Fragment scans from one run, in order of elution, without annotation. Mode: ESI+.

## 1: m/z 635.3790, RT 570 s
# mz  norm. int.
321.207  1000
577.400  786

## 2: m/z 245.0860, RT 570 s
# mz  norm. int.
227.105  1000
212.088  707
227.117  325
184.096  206
128.065  155
141.068  142
165.070  141
199.117  135
181.106  127
157.104  112

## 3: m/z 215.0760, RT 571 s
# mz  norm. int.
154.076  1000
182.071  884
200.078  559
141.075  492
169.110  483
128.062  457
153.075  306
153.067  278
185.058  258
197.092  201

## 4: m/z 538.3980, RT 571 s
# mz  norm. int.
520.411  1000

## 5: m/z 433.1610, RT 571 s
# mz  norm. int.
211.114  1000
288.210  645
351.138  631
251.192  618
393.302  579
403.337  500
135.118  395
189.173  395
307.233  395
293.175  368

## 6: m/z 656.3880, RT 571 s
# mz  norm. int.
230.138  1000
638.416  925
214.150  923
196.130  870
214.138  656
330.192  611
640.422  594
210.160  552
196.137  526
578.675  471

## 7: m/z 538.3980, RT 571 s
# mz  norm. int.
521.428  1000

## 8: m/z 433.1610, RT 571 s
# mz  norm. int.
351.121  1000
101.101  957
375.264  843
380.310  700
277.142  657
293.179  529
154.154  486
251.136  486
280.191  486
415.278  443

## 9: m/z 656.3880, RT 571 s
# mz  norm. int.
214.151  1000
574.713  846
214.141  618
196.132  437
564.625  387
443.270  370
182.166  354
228.160  354
531.770  354
428.277  321

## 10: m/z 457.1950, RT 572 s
# mz  norm. int.
335.152  1000
376.184  68
429.185  66
259.226  63
381.185  62
223.104  58
299.119  53
335.175  47
397.709  47
260.149  46

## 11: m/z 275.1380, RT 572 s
# mz  norm. int.
233.073  1000
183.082  775
189.043  716
145.023  575
161.067  536
145.015  484
189.050  454
205.089  306
234.075  142
117.041  135

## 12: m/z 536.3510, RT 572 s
# mz  norm. int.
448.110  1000
509.817  1000
179.107  664
464.257  580
255.136  533
435.266  374
311.144  346
495.119  346
499.299  346
472.313  336

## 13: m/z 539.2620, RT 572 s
# mz  norm. int.
498.303  1000
521.796  910
153.128  774
255.212  690
108.086  637
317.141  592
522.364  592
207.040  577
428.296  561
498.369  561

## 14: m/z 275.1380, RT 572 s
# mz  norm. int.
233.072  1000
145.022  972
189.043  818
183.077  499
145.013  483
189.054  473
161.062  458
100.993  387
233.063  361
205.096  256

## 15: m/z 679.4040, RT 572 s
# mz  norm. int.
529.275  1000

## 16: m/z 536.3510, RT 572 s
# mz  norm. int.
205.110  1000
241.146  695
273.197  678
372.101  610
378.218  559
239.148  508
283.153  508
412.229  474
133.082  458
160.990  458

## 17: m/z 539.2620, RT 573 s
# mz  norm. int.
121.105  1000
499.278  861
327.132  831
211.116  708
149.100  692
430.327  677
242.093  600
317.155  600
498.257  569
419.201  523

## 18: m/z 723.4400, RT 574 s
# mz  norm. int.
723.450  1000
227.202  11
665.454  10
373.115  9
714.423  9
184.079  8
481.858  8
175.102  7
609.301  7
688.378  7

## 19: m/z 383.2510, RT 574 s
# mz  norm. int.
121.066  1000
343.222  153
89.058  133
165.095  127
89.064  121
133.085  120
175.075  105
332.170  95
78.046  93
93.069  80

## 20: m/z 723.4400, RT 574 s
# mz  norm. int.
723.448  1000
460.117  22
665.442  21
401.204  18
345.193  17
402.232  16
465.342  15
175.100  13
490.221  12
551.801  11

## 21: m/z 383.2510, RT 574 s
# mz  norm. int.
121.065  1000
89.065  239
89.057  132
91.050  122
77.043  120
383.252  119
165.091  117
161.001  100
177.126  91
343.224  90

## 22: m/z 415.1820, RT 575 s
# mz  norm. int.
93.070  1000
245.118  684
244.143  608
263.062  570
89.060  494
95.095  494
207.079  481
311.293  456
196.111  418
301.111  418

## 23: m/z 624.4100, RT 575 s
# mz  norm. int.
281.195  1000
557.216  858
602.350  826
575.806  683
447.746  667

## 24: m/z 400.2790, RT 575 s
# mz  norm. int.
121.065  1000
165.097  412
271.155  283
165.087  233
209.117  166
133.086  135
177.110  135
233.191  128
183.101  85
89.063  82

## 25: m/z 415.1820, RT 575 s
# mz  norm. int.
357.142  1000
263.186  922
105.074  641
255.022  610
221.134  594
185.106  562
308.209  562
122.085  531
266.121  516
111.010  500

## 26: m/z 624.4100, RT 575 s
# mz  norm. int.
281.194  1000
281.181  886
540.283  671
403.118  647
394.093  539
264.121  515
609.237  503
398.180  467
459.247  467
593.311  407

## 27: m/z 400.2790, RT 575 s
# mz  norm. int.
121.070  1000
89.063  469
165.096  386
233.185  290
271.154  262
133.092  200
133.085  187
199.077  169
383.317  168
271.139  135

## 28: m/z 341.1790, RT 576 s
# mz  norm. int.
233.072  1000
207.118  506
235.145  487
277.096  460
193.102  390
271.130  387
263.141  337
227.102  333
319.192  328
145.018  323

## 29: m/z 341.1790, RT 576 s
# mz  norm. int.
233.069  1000
235.150  946
207.118  722
249.121  604
277.095  509
193.100  451
263.149  447
183.079  325
193.110  315
271.143  313

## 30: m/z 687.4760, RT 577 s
# mz  norm. int.
133.087  1000
89.061  412
177.113  344
141.164  119
117.092  79
87.043  60
134.091  59
221.139  45
131.071  45

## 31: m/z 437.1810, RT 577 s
# mz  norm. int.
109.109  1000
264.126  617
396.741  605
166.093  469
407.249  370
267.133  358
181.120  346
378.273  346
182.121  333
195.179  333

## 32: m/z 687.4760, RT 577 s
# mz  norm. int.
133.087  1000
89.060  606
177.113  323
141.162  109
221.139  71
85.099  51

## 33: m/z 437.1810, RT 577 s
# mz  norm. int.
168.124  1000
217.088  750
396.774  726
141.117  655
111.054  643
363.227  608
337.106  572
379.193  524
172.119  512
222.099  453

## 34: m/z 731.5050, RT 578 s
# mz  norm. int.
133.087  1000
89.060  445
177.111  411
141.166  126
117.089  101
221.138  86
131.069  69
87.045  51
175.130  51
731.513  45

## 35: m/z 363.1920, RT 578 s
# mz  norm. int.
233.069  1000
277.096  517
183.089  509
189.046  404
321.118  330
341.705  318
293.153  293
271.129  284
145.015  239
234.073  176

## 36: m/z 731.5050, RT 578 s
# mz  norm. int.
133.086  1000
177.113  396
89.061  374
221.143  129
117.089  90
117.097  82
141.163  74
175.094  71
141.171  53
131.069  48

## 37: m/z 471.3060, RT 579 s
# mz  norm. int.
121.065  1000
233.191  859
165.093  620
277.215  575
133.085  474
89.058  402
89.063  312
390.193  231
147.082  217
277.226  201

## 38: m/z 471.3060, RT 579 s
# mz  norm. int.
121.066  1000
233.190  634
277.216  486
89.060  458
165.092  360
133.091  157
133.083  140
209.120  129
234.195  105
147.080  96

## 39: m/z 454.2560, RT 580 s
# mz  norm. int.
396.230  1000

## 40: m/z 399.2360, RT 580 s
# mz  norm. int.
133.085  1000
302.751  729
373.218  712
89.054  695
245.114  695
349.179  644
234.074  627
357.142  627
109.033  610
218.096  593

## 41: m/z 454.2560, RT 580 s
# mz  norm. int.
454.281  1000

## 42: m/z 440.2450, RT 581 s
# mz  norm. int.
133.087  1000
297.188  888
89.062  598
80.062  364
102.074  348
177.109  342
80.054  316
383.129  204
133.097  201
353.140  198

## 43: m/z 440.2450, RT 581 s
# mz  norm. int.
133.087  1000
89.058  391
297.186  372
89.063  324
80.056  320
277.095  227
321.129  174
177.108  162
102.072  161
297.174  144

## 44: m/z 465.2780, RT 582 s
# mz  norm. int.
89.059  1000
133.087  889
376.316  790
465.284  767
89.066  493
85.107  369
177.116  369
133.080  355
375.195  271
333.184  255

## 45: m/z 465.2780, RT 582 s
# mz  norm. int.
133.087  1000
376.316  580
177.117  327
89.058  318
136.130  295
243.100  295
376.337  275
85.105  254
376.304  237
395.726  223

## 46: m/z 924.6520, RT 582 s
# mz  norm. int.
924.646  1000
907.626  135
133.087  75
908.619  54
177.113  26
397.245  19
221.142  18
265.163  18
908.653  16
273.251  15

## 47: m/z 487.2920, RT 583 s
# mz  norm. int.
365.143  1000
284.091  525
133.088  286
144.075  252
367.218  240
224.040  186
89.057  183
166.086  179
283.083  176
358.169  168

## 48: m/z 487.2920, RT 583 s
# mz  norm. int.
133.092  1000
365.149  649
469.098  267
284.093  251
358.157  244
119.104  180
71.089  174
390.125  165
308.152  145
177.114  142

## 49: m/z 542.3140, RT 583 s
# mz  norm. int.
133.086  1000
102.067  719
133.097  587

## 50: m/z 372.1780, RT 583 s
# mz  norm. int.
172.010  1000
204.019  597
172.022  178
200.041  173
173.008  169
205.018  133
140.002  130
149.008  102
295.102  100
267.112  94

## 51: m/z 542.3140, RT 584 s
# mz  norm. int.
89.060  1000
124.080  922
133.087  884
320.139  482
80.058  427
133.098  425
177.115  389
80.051  381
146.091  352
102.064  342

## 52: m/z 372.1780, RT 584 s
# mz  norm. int.
172.012  1000
204.019  353
140.004  130
232.051  113
293.088  102
173.010  99
303.020  95
228.077  87
205.019  85
163.004  83

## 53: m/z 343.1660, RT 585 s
# mz  norm. int.
233.068  1000
321.180  546
189.044  446
145.019  307
174.073  297
277.089  255
183.086  238
227.105  230
321.199  226
218.100  224

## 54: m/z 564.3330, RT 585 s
# mz  norm. int.
133.086  1000
89.062  863
133.094  793
146.100  466
124.092  401
457.267  335
548.685  326
427.670  311

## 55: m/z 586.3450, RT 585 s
# mz  norm. int.
133.088  1000
124.081  729

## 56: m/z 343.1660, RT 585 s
# mz  norm. int.
233.071  1000
189.045  761
277.093  597
321.181  529
145.017  405
227.111  363
174.075  295
152.061  271
161.066  226
196.088  216

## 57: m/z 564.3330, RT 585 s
# mz  norm. int.
133.090  1000
124.079  827
102.065  617
133.082  614
89.063  591
102.072  564
555.274  564

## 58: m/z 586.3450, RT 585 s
# mz  norm. int.
133.091  1000
155.099  624

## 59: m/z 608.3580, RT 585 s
# mz  norm. int.
608.373  1000

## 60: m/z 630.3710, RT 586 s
# mz  norm. int.
518.355  1000
500.342  507
89.061  503

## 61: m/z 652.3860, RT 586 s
# mz  norm. int.
652.399  1000

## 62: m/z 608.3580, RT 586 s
# mz  norm. int.
102.067  1000

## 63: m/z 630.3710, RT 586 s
# mz  norm. int.
500.349  1000

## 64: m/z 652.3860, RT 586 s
# mz  norm. int.
652.399  1000

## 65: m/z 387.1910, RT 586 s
# mz  norm. int.
365.207  1000
233.068  417
321.120  281
365.706  199
215.058  190
271.126  187
262.127  180
277.097  154
284.136  142
189.046  137

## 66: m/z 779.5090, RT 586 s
# mz  norm. int.
133.086  1000
277.217  554
177.113  397
89.060  284
233.190  206
131.070  172
321.240  147
779.513  130
175.097  113
165.091  97

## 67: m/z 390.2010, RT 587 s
# mz  norm. int.
390.199  1000
181.040  681
102.072  494
258.153  483
140.086  374
273.135  374
121.068  341
293.158  341
156.074  330
130.037  308

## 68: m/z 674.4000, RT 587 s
# mz  norm. int.
133.087  1000
635.672  693
434.267  600

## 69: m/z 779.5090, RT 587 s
# mz  norm. int.
133.087  1000
277.218  739
177.112  505
89.060  330
131.072  231
321.243  178
175.096  162
233.188  149
87.045  148
259.204  145

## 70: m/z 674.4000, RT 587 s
# mz  norm. int.
205.099  1000
566.001  890
597.199  868
615.553  758
210.149  692
482.218  627
216.126  605

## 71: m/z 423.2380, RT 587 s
# mz  norm. int.
383.206  1000
407.203  66
281.139  53
327.141  53
401.754  41

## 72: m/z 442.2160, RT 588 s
# mz  norm. int.
165.092  1000
133.084  841
401.181  675
277.217  558
89.066  483
233.196  483
89.060  408
211.118  408
200.159  392
301.061  392

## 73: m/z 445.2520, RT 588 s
# mz  norm. int.
133.087  1000
144.078  988
425.243  850
150.069  831
445.254  808
121.066  767
267.169  767
407.206  758
408.215  739
147.082  573

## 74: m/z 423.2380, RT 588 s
# mz  norm. int.
383.204  1000
327.137  149
133.089  68
407.207  66
233.191  48

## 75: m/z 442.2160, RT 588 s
# mz  norm. int.
89.061  1000
121.064  687
278.217  515
401.190  508
233.192  315
91.062  307
133.096  280
121.071  273
93.068  272
135.082  250

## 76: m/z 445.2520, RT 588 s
# mz  norm. int.
349.189  1000
423.279  785
363.172  774
438.245  767
144.083  549
207.141  547
175.099  503
407.194  467
149.096  459
166.084  414

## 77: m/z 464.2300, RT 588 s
# mz  norm. int.
89.062  1000
464.233  755
133.084  411
121.068  380
389.265  359
91.057  307
147.081  302
102.068  281
80.055  255
190.136  255

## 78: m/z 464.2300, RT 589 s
# mz  norm. int.
133.084  1000
89.058  946
121.067  825
405.307  618
121.060  587
233.073  519
434.753  511
233.185  473
165.090  382
298.195  374

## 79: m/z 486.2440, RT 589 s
# mz  norm. int.
365.150  1000
464.247  839
277.221  665
233.196  648
121.065  647
387.705  520
131.082  483
428.221  483
225.127  465
277.097  465

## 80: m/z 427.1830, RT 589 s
# mz  norm. int.
210.089  1000
210.103  872
199.172  553
213.088  447
338.282  362
207.137  351
296.105  319
363.275  319
199.080  298
325.208  298

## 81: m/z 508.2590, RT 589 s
# mz  norm. int.
385.123  1000
426.149  994
233.084  865
133.094  783
281.189  781
467.310  695
227.199  635
467.219  615
326.194  563
467.265  479

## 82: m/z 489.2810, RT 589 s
# mz  norm. int.
489.280  1000
366.156  588
456.280  551
166.082  375
449.231  344
365.147  312
426.303  297
456.270  261
408.299  260
445.267  239

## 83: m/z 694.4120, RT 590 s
# mz  norm. int.
694.422  1000
567.329  214
581.342  134
568.330  36
604.049  30
581.362  30
582.340  26
354.200  20
522.307  19
582.358  16

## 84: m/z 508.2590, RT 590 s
# mz  norm. int.
321.241  1000
385.123  624
467.308  595
426.141  544
409.335  469
89.062  441
102.069  406
133.083  396
221.143  369
278.227  369

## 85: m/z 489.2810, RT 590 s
# mz  norm. int.
366.146  1000
407.211  813
133.091  626
449.258  604
489.276  484
254.146  473
259.182  473
365.139  462
193.083  451
336.739  440

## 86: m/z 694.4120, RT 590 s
# mz  norm. int.
567.325  1000
581.346  203
568.330  144
354.193  58
582.369  40

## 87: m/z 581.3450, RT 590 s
# mz  norm. int.
401.266  1000
401.242  926
275.083  614
546.392  546
402.253  537
369.712  491
419.259  444
493.289  380
573.399  371
525.207  361

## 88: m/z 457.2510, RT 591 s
# mz  norm. int.
275.114  1000
416.232  326
399.280  278
231.083  161
442.173  133
400.294  115
250.197  110
412.073  110
413.255  110
256.941  108

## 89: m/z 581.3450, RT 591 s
# mz  norm. int.
275.093  1000
165.161  709
378.270  642
401.243  589
497.376  560
334.204  440
541.270  433
269.095  388
277.223  381
564.312  343

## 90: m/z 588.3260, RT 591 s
# mz  norm. int.
474.205  1000
479.764  852
363.136  754
302.120  721
363.164  655
493.256  639
237.139  623
430.040  590
488.316  557
211.121  541

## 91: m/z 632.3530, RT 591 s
# mz  norm. int.
589.316  1000
518.361  526
407.165  396
520.365  264
491.321  238
408.185  233
517.965  219
243.130  215
408.170  206
520.302  204

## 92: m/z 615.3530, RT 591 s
# mz  norm. int.
319.172  1000
320.168  329
576.839  152
505.038  124
320.183  118
598.857  102
455.078  99
515.362  93
173.093  84
446.086  81

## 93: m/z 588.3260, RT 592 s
# mz  norm. int.
588.329  1000
547.314  289
278.196  217
363.132  201
459.325  160
109.009  148
274.068  132
459.245  132
517.313  132
363.148  129

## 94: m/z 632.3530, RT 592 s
# mz  norm. int.
632.361  1000
589.315  185
519.362  130
407.161  93
612.332  73
142.087  43
542.837  38
589.296  36
490.017  34
133.086  32

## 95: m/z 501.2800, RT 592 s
# mz  norm. int.
319.137  1000
319.153  455
275.115  435
483.297  195
301.139  154
459.265  149
443.297  128
443.330  128
461.289  127
275.097  118

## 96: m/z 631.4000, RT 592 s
# mz  norm. int.
407.167  1000
408.190  150
518.363  142
169.030  120
363.148  97
519.375  95
257.072  90
89.059  87
550.331  80
608.401  78

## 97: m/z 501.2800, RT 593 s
# mz  norm. int.
319.141  1000
345.250  324
413.415  313
319.162  269
443.298  263
443.281  252
451.231  252
275.106  220
305.125  220
320.142  210

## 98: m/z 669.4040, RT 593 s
# mz  norm. int.
363.144  1000
567.650  692
363.164  539
630.247  442
211.126  417
364.150  409
575.388  305
425.698  299
364.138  268
539.940  268

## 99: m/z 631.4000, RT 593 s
# mz  norm. int.
407.170  1000
631.393  297
518.368  122
133.082  115
591.388  115
469.178  97
131.075  95
219.118  92
623.837  85
254.144  82

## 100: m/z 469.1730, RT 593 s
# mz  norm. int.
189.016  1000
189.026  272
371.161  124
190.020  122
317.155  107
281.197  74
145.110  41

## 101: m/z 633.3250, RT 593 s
# mz  norm. int.
536.358  1000
144.082  695
611.862  647
177.118  622
610.345  573
193.113  549
199.121  512
187.154  476
326.204  451
270.201  439

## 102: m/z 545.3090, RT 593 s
# mz  norm. int.
209.122  1000
232.135  753
527.340  726
105.073  671
149.142  657
456.418  617
173.059  603
90.067  534
487.337  493
305.930  466

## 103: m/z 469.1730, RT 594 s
# mz  norm. int.
189.016  1000
211.118  109
317.153  86
429.345  82
354.357  68
371.171  61
281.193  56
212.117  56
190.021  52
283.171  51

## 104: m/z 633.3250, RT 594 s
# mz  norm. int.
165.114  1000
618.018  580
303.142  540
102.071  530
386.326  520
279.173  500
172.119  430
89.059  410
133.088  370
581.329  370

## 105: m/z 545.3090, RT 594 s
# mz  norm. int.
124.084  1000
319.148  965
344.146  764
363.166  632
251.183  617
530.289  603
408.319  588
490.179  559
517.288  544
500.287  485

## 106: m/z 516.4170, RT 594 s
# mz  norm. int.
498.432  1000
499.438  287

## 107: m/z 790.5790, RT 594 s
# mz  norm. int.
790.589  1000
175.131  926
117.095  924
233.177  574
291.217  333
175.141  307
349.260  282
117.087  271
176.146  159
115.077  156

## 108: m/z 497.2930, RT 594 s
# mz  norm. int.
451.238  1000
59.053  946
333.140  891
372.172  800
451.331  727
164.989  709
371.163  709
401.313  654
381.338  636
270.149  600

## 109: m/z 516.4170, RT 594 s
# mz  norm. int.
498.433  1000
499.429  136
499.448  125

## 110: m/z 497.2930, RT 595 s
# mz  norm. int.
89.058  1000
171.107  889
133.091  683
370.299  580
345.206  429
480.293  413
415.233  389
387.287  373
470.236  373
333.136  365

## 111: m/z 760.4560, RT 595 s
# mz  norm. int.
133.087  1000
225.127  920
760.454  602
105.070  468
373.221  426
744.441  389
639.377  358
89.057  345
226.136  280
177.112  279

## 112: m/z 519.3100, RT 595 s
# mz  norm. int.
513.284  1000
394.245  363
246.095  286
117.089  274
313.186  268
234.206  262
437.155  262
479.297  262
290.105  250
438.182  238

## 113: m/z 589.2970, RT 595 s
# mz  norm. int.
531.376  1000

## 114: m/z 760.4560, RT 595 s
# mz  norm. int.
760.462  1000
743.436  779
133.090  591
225.139  513
373.219  377
178.122  300
744.424  250
639.367  246
720.345  226
640.370  218

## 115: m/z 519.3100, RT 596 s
# mz  norm. int.
438.168  1000
393.201  865
479.329  838
473.147  730
460.281  635
177.113  621
435.723  595
403.712  568
395.174  554
188.102  540

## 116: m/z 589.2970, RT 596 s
# mz  norm. int.
264.067  1000
470.169  1000

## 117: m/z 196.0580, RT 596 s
# mz  norm. int.
153.070  1000
167.086  413
152.063  368
168.093  124
181.065  87
154.074  77
165.070  63

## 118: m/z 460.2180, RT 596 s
# mz  norm. int.
179.117  1000
105.078  546
287.145  377
211.114  339
184.114  331
420.241  329
139.071  308
443.291  285
419.230  277
255.078  261

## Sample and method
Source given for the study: cover crops
Preparation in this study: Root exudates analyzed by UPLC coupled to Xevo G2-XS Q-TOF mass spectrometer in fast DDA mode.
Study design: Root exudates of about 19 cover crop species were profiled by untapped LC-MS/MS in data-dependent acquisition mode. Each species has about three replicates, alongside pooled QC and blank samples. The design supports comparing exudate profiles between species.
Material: root exudate
Title: CoverCrop RootExudates LCMS/MS DDA
